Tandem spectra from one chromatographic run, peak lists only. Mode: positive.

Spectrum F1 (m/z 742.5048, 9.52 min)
- large (above 15% of base peak): 742.504
- small (below 15%): 115.076 117.092 157.107 331.205 389.256 445.284 447.295 503.323 505.339 563.384 621.426 679.480 737.508

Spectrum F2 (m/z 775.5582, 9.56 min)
- large (above 15% of base peak): 99.083 117.092 175.136 186.126 233.176 331.215 389.256 447.301 505.339 563.383 564.389 621.427 679.468 737.515

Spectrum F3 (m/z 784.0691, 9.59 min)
- large (above 15% of base peak): 115.076 117.093 157.121 175.136 186.125 337.112 389.252 447.299 505.339 506.343 563.382 621.420 679.467 738.514

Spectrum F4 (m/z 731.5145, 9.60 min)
- large (above 15% of base peak): 87.047 727.985 728.488 728.990
- small (below 15%): 108.088 115.074 117.096 157.126 175.135 186.128 203.133 447.304 563.386 729.495

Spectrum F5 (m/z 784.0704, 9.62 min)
- large (above 15% of base peak): 115.078 117.092 157.103 175.134 186.128 389.255 447.300 505.340 563.383 564.385 621.427 679.469 725.501 737.514

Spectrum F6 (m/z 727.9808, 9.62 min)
- large (above 15% of base peak): 725.504 725.837 726.172 727.982
- small (below 15%): 87.047 115.077 117.093 166.128 175.136 186.124 389.252 447.298 563.396 704.464

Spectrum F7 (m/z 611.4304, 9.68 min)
- large (above 15% of base peak): 611.432

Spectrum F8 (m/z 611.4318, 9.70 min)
- large (above 15% of base peak): 611.429
- small (below 15%): 173.157

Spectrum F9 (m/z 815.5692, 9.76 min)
- large (above 15% of base peak): 815.569
- small (below 15%): 117.092 157.105 175.134 233.178 337.109 338.111 389.257 447.297 505.337 563.383 679.470 737.505 738.512

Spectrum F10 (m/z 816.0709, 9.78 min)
- large (above 15% of base peak): 816.071
- small (below 15%): 117.095 175.135 186.124 215.146 337.110 389.256 447.297 505.341 563.381 621.431 679.473 737.516 814.560

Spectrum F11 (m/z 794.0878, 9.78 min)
- large (above 15% of base peak): 87.047 99.082 108.088 115.076 117.092 137.108 157.125 175.135 233.177 367.277
- small (below 15%): 166.129 195.148 291.220 483.359

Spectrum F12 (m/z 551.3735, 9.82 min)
- large (above 15% of base peak): 551.376
- small (below 15%): 174.074 175.072 203.097 204.090 209.033 249.065 282.280 296.269 389.245 423.190 549.354

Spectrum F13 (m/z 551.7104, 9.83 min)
- large (above 15% of base peak): 551.711
- small (below 15%): 174.074 175.074

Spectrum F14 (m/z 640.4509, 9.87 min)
- large (above 15% of base peak): 640.452
- small (below 15%): 337.113

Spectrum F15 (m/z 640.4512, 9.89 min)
- large (above 15% of base peak): 640.451
- small (below 15%): 173.156 337.110

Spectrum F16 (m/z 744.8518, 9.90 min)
- large (above 15% of base peak): 744.852
- small (below 15%): 174.073 331.213 389.254 409.280 438.294 438.804 525.862 621.424 737.509 738.520

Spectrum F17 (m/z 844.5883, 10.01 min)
- large (above 15% of base peak): 844.589
- small (below 15%): 117.092 157.120 175.137 186.126 233.184 244.169 389.257 447.301 505.341 563.394 621.424 679.461 737.519

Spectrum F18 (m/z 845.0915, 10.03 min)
- large (above 15% of base peak): 845.090
- small (below 15%): 117.091 157.105 175.135 186.126 389.256 447.299 505.344 563.381 621.414 622.418 679.466 737.497 843.580

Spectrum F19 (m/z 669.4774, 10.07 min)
- large (above 15% of base peak): 669.470
- small (below 15%): 337.108 667.360 667.411

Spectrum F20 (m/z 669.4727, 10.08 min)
- large (above 15% of base peak): 669.473
- small (below 15%): 365.136 667.410

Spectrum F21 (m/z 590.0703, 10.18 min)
- large (above 15% of base peak): 590.070
- small (below 15%): 117.093 174.076 175.135 203.092 205.091 232.115 247.047 249.047 365.147 389.254 423.193 447.294 563.372

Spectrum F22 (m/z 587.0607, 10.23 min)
- large (above 15% of base peak): 155.082 174.074 203.093 204.095 232.117 249.070 261.139 331.212 389.253 390.261 409.769 438.289 447.296 558.016

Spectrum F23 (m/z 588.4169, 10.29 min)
- large (above 15% of base peak): 117.094 134.045 155.081 174.073 175.070 203.094 232.112 249.066 307.104 447.297 539.270 558.018

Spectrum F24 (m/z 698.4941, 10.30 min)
- large (above 15% of base peak): 698.492
- small (below 15%): 698.589

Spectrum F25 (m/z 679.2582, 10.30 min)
- large (above 15% of base peak): 337.107 365.138 366.142
- small (below 15%): 338.108 677.424

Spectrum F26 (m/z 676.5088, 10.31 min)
- large (above 15% of base peak): 337.107 365.139 366.143
- small (below 15%): 175.138 286.883 288.883 338.113

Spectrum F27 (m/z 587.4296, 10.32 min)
- large (above 15% of base peak): 115.079 117.090 155.081 157.122 175.135 203.096 232.113 233.115 558.021

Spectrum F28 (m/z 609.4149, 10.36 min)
- large (above 15% of base peak): 609.416
- small (below 15%): 117.093 155.079 174.070 203.093 232.117 351.223 447.296 505.333 563.371 597.321

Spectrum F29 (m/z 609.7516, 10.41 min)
- large (above 15% of base peak): 609.752
- small (below 15%): 117.092 203.096 204.093 232.114 313.199 389.252 445.277 447.296 467.311 467.817 496.329 505.342 563.376

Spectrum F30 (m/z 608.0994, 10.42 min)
- large (above 15% of base peak): 155.082 174.072 203.094 204.093 232.116 233.118 249.067 261.139 290.155 389.249 447.290 467.313 505.335 563.382

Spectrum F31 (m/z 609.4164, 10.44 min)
- large (above 15% of base peak): 609.416
- small (below 15%): 155.079 174.073 175.068 203.092 232.116 249.065 389.253 438.286 447.303 467.315 481.238 505.340 563.376

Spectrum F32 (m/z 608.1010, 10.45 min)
- large (above 15% of base peak): 174.071 175.134 203.096 204.089 232.114 249.064 389.254 438.796 447.302 467.309 496.334 505.338 563.391 597.308

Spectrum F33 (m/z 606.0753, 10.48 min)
- large (above 15% of base peak): 117.092 155.077 174.075 203.094 380.246 389.254 409.268 438.292 438.787 447.297 448.296 467.312 505.342 563.383

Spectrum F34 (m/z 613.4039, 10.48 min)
- large (above 15% of base peak): 609.749 610.086 610.420 610.752
- small (below 15%): 611.089

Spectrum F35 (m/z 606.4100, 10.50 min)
- large (above 15% of base peak): 117.090 155.083 174.074 203.091 232.115 249.066 351.730 380.746 389.253 438.292 447.296 467.316 505.334 603.410

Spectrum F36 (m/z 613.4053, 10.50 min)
- large (above 15% of base peak): 609.753 610.086 610.419 610.753
- small (below 15%): 505.337 611.391

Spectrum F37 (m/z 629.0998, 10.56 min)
- large (above 15% of base peak): 629.097
- small (below 15%): 156.077 174.072 203.093 250.863 371.246 389.252 447.294 505.341 563.386 621.416

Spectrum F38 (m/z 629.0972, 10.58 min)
- large (above 15% of base peak): 629.099
- small (below 15%): 117.092 204.093 380.241 389.254 400.258 409.266 438.285 447.306 467.311 467.812 505.341 563.374 621.423

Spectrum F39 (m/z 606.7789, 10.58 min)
- large (above 15% of base peak): 87.047 99.082 115.076 117.091 157.124 175.137 291.222
- small (below 15%): 108.087 232.118 233.174

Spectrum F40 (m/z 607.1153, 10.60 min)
- large (above 15% of base peak): 87.045 99.080 108.086 115.075 117.092 118.097 137.110 157.127 175.134 233.176

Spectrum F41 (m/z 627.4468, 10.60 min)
- large (above 15% of base peak): 203.095 624.041 625.041
- small (below 15%): 117.093 155.077 174.074 175.072 438.293 447.297 467.313 505.336 563.383 621.427 624.386

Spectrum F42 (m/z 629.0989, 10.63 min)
- large (above 15% of base peak): 629.099
- small (below 15%): 117.093 174.071 175.136 389.255 409.273 438.290 447.294 448.298 467.313 496.333 505.334 563.379 621.420

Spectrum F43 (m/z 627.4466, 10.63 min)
- large (above 15% of base peak): 117.093 174.071 203.094 232.115 380.245 389.259 409.270 438.289 447.296 505.340 563.373 621.418 624.039 625.039

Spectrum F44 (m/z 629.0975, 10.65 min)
- large (above 15% of base peak): 629.098
- small (below 15%): 117.091 175.135 203.096 313.204 389.254 409.273 438.289 447.296 467.312 496.331 505.338 563.376 621.424

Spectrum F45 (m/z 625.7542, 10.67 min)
- large (above 15% of base peak): 622.033 623.036
- small (below 15%): 393.973 475.998 477.992 540.009 541.013 558.018 624.038

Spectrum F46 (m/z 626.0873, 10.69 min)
- large (above 15% of base peak): 623.036 624.038
- small (below 15%): 540.008 541.012 622.031

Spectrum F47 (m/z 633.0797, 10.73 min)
- large (above 15% of base peak): 629.096 629.432 629.766 630.099
- small (below 15%): 175.134 286.885 288.881 313.202 505.340 563.386 630.433

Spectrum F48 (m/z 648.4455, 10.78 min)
- large (above 15% of base peak): 337.108 648.445
- small (below 15%): 117.093 338.111 371.249 380.252 389.256 409.278 447.289 505.334 563.383 564.387 621.429

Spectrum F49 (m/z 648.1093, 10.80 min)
- large (above 15% of base peak): 337.107 648.110
- small (below 15%): 117.090 175.139 338.112 351.228 380.254 389.250 409.271 409.770 438.288 447.293 563.374 621.430

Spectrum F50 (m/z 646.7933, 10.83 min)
- large (above 15% of base peak): 117.092 175.133 203.095 337.106 380.252 389.254 438.289 447.298 467.310 467.816 505.342 563.379 621.420 622.427

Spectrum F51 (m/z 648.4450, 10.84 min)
- large (above 15% of base peak): 648.445
- small (below 15%): 337.108 338.114 380.246 389.256 409.270 438.294 447.296 467.314 496.327 505.340 525.355 563.379 621.416

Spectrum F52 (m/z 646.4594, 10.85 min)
- large (above 15% of base peak): 117.091 175.136 337.107 380.248 389.255 409.269 409.770 438.290 447.291 467.313 505.340 525.352 563.378 621.421

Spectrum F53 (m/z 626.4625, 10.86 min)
- large (above 15% of base peak): 623.036 624.040
- small (below 15%): 541.012

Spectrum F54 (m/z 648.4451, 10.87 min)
- large (above 15% of base peak): 648.445
- small (below 15%): 175.135 313.198 337.108 380.246 389.255 409.272 438.290 447.295 467.313 467.813 496.334 505.334 621.419

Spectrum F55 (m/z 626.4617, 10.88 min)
- large (above 15% of base peak): 623.035 624.036
- small (below 15%): 117.092 175.134 541.011 623.384

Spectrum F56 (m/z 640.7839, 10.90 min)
- large (above 15% of base peak): 117.092 186.128 351.225 380.249 389.254 409.269 438.290 438.794 447.296 467.312 496.334 496.836 505.339 563.377

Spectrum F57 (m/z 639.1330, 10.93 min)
- large (above 15% of base peak): 117.092 313.202 351.232 380.248 389.254 409.270 409.774 438.291 447.295 467.312 496.335 505.341 525.354 563.379

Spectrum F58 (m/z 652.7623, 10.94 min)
- large (above 15% of base peak): 337.107 338.112 649.112 649.449 649.783
- small (below 15%): 174.072 307.107 447.288 563.383 621.416 648.440 648.781 650.120 652.771

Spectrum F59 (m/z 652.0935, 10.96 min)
- large (above 15% of base peak): 337.108 648.446 648.780 649.114 649.447
- small (below 15%): 338.110 648.106 649.779

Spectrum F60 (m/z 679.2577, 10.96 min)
- large (above 15% of base peak): 337.107 365.137 366.142
- small (below 15%): 288.882 290.877 338.113 677.411

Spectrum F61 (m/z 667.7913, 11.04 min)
- large (above 15% of base peak): 667.792
- small (below 15%): 232.117 244.182 273.189 380.250 389.253 409.275 438.296 447.299 467.325 505.338 525.353 583.897 621.427

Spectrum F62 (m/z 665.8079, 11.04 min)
- large (above 15% of base peak): 117.091 174.071 175.134 380.251 389.259 438.292 438.792 447.295 467.310 496.835 505.340 554.877 621.421 663.468

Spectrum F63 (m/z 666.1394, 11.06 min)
- large (above 15% of base peak): 117.094 232.117 233.177 380.250 389.258 438.290 438.789 447.294 496.323 505.338 525.354 563.382 564.386 621.422

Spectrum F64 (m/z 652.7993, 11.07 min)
- large (above 15% of base peak): 337.106 338.107 649.453
- small (below 15%): 108.087 117.094 137.107 157.125 175.135 233.177 389.255 447.298 505.336 649.115 649.781

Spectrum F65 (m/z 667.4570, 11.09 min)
- large (above 15% of base peak): 667.458
- small (below 15%): 117.090 380.248 389.252 409.269 438.289 447.296 467.317 467.811 496.337 505.339 563.380 621.423 622.425

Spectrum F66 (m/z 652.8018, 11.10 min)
- large (above 15% of base peak): 117.092 337.107 338.108 505.340
- small (below 15%): 108.086 115.078 137.108 157.121 175.133 186.124 389.251 447.294 621.426 649.446

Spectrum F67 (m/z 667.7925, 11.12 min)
- large (above 15% of base peak): 667.793
- small (below 15%): 175.133 331.212 380.248 389.253 409.271 438.288 447.294 467.309 496.336 505.342 525.356 563.381 621.420

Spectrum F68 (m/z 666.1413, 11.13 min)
- large (above 15% of base peak): 117.091 186.124 380.247 389.255 409.267 438.290 438.794 447.297 467.310 496.335 505.339 554.367 563.379 621.420

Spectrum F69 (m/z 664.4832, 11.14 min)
- large (above 15% of base peak): 117.092 157.105 175.133 380.249 389.253 409.269 409.772 438.291 447.294 467.313 467.812 496.330 505.337 621.422

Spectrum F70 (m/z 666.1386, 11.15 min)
- large (above 15% of base peak): 117.092 175.134 371.242 380.246 389.252 409.269 438.293 447.299 467.312 467.813 496.331 505.340 563.383 621.424

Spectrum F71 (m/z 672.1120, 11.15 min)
- large (above 15% of base peak): 668.460 668.797 669.128
- small (below 15%): 174.068 203.096 247.047 268.872 286.886 597.323 621.421 667.797 668.126 669.447 672.111

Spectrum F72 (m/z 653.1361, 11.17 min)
- large (above 15% of base peak): 108.087 117.092 157.123 175.133 337.107 338.110 389.255 447.294 505.336 563.382
- small (below 15%): 115.077 137.107 233.176 621.419

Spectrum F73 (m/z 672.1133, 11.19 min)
- large (above 15% of base peak): 668.127 668.462 668.795 669.129
- small (below 15%): 174.073 249.062 286.888 288.878 505.336 621.422 667.795 669.442 669.471 672.115

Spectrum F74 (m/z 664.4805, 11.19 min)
- large (above 15% of base peak): 117.091 313.199 371.241 380.248 389.254 409.268 438.290 447.297 467.315 467.811 496.334 505.338 563.380 621.425

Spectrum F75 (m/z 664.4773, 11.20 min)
- large (above 15% of base peak): 117.091 157.105 380.247 389.252 409.268 438.291 447.296 467.314 496.332 496.831 505.340 525.355 563.384 621.425

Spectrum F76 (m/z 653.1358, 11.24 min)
- large (above 15% of base peak): 108.086 175.135 337.107 338.111 447.294
- small (below 15%): 87.046 117.092 137.106 166.128 195.151 233.177 389.252 505.339 563.381

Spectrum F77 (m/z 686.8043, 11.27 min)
- large (above 15% of base peak): 686.808
- small (below 15%): 117.089 261.127 337.113 409.270 445.281 505.338 621.427

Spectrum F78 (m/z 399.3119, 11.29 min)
- large (above 15% of base peak): 352.682 399.310
- small (below 15%): 115.966 248.069 264.101 353.182 353.678

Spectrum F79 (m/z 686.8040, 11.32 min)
- large (above 15% of base peak): 686.803
- small (below 15%): 371.240 380.248 380.750 389.257 409.273 409.767 447.289 467.307 505.334 525.350 563.375 621.431 679.464

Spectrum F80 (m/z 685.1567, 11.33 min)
- large (above 15% of base peak): 157.120 337.109 351.226 380.244 389.252 409.270 438.288 447.293 467.804 496.330 505.338 525.354 621.409 679.466

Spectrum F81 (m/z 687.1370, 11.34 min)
- large (above 15% of base peak): 687.139
- small (below 15%): 351.229 380.247 389.253 409.266 409.767 438.290 447.297 467.309 496.335 505.337 525.349 563.376 621.426

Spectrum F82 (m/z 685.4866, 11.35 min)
- large (above 15% of base peak): 203.092 380.247 409.267 409.770 438.287 447.296 467.313 467.817 505.333 525.353 525.857 563.387 621.424 679.462

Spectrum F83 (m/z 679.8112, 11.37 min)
- large (above 15% of base peak): 337.106 365.138 366.139 380.245 389.251 409.266 438.288 447.298 467.306 677.459
- small (below 15%): 186.125 496.332 505.337 676.787

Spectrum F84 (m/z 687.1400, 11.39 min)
- large (above 15% of base peak): 687.139
- small (below 15%): 380.248 389.253 409.269 438.291 438.792 447.293 467.310 467.810 496.330 505.339 563.381 621.424 679.468

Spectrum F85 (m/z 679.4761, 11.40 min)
- large (above 15% of base peak): 117.092 337.107 365.137 366.142 380.248 389.252 409.267 438.291 447.298 467.311 496.332 505.339 525.354 563.377

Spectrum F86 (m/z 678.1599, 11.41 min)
- large (above 15% of base peak): 117.091 337.108 365.138 366.143 380.248 389.252 409.266 438.290 438.791 447.294 467.308 505.334
- small (below 15%): 371.242 563.375

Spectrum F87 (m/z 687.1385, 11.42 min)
- large (above 15% of base peak): 687.139
- small (below 15%): 380.248 389.250 409.268 438.287 447.296 467.310 496.333 505.337 525.354 554.376 563.381 621.423 679.462

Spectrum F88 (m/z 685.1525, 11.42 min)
- large (above 15% of base peak): 380.246 389.251 409.269 438.292 438.790 447.292 467.309 467.810 496.334 496.833 505.336 563.376 621.427 679.465

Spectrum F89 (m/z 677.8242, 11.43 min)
- large (above 15% of base peak): 337.106 365.138 366.142 380.249 389.253 409.268 438.290 447.295 467.308 496.334 505.341 525.356
- small (below 15%): 438.794 554.374

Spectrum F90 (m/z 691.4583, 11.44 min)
- large (above 15% of base peak): 687.472 687.809 688.141 688.474
- small (below 15%): 99.080 232.114 247.044 249.063 307.099 505.332 563.376 621.423 679.471 688.820

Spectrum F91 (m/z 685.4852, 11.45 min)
- large (above 15% of base peak): 380.248 389.253 409.271 438.289 447.294 467.309 467.813 496.332 496.834 505.338 525.355 563.378 621.416 679.463

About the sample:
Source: Homo sapiens
Instrument: maXis
Preparation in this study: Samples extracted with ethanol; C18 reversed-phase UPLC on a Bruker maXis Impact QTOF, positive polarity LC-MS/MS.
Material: skin swab
Method: C18 RP-UPLC maXis Impact positive mode
Clinical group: healthy late preterm infant
